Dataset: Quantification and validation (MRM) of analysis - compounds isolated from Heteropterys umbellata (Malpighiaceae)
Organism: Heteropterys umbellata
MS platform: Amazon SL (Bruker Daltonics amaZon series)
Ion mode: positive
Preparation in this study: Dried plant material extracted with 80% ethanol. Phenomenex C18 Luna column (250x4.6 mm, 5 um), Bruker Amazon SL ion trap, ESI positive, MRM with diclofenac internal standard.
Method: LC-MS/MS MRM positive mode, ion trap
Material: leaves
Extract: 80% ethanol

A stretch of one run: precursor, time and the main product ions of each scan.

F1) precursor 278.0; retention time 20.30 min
strong (>30%): 278.0 276.0

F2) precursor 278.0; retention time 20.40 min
strong (>30%): 278.0 276.0
medium (5-30%): 278.2

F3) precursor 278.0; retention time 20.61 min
strong (>30%): 276.2 278.0 278.2

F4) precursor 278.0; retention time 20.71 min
strong (>30%): 276.1 277.9 276.3
medium (5-30%): 278.2

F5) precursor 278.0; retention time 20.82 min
strong (>30%): 276.1 278.1
medium (5-30%): 278.2

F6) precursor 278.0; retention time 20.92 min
strong (>30%): 276.1 278.0 278.2

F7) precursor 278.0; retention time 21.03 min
strong (>30%): 276.0 278.2 277.9

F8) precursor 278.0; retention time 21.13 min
strong (>30%): 276.0
medium (5-30%): 277.9 278.1

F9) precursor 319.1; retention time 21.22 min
strong (>30%): 319.0 317.1
medium (5-30%): 319.2 316.7

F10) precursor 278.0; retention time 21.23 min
strong (>30%): 278.1 276.0

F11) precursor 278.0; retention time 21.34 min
strong (>30%): 277.1 278.0
medium (5-30%): 277.4 278.4 278.2
weak (<5%): 276.7

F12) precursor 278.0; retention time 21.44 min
strong (>30%): 278.0 276.1
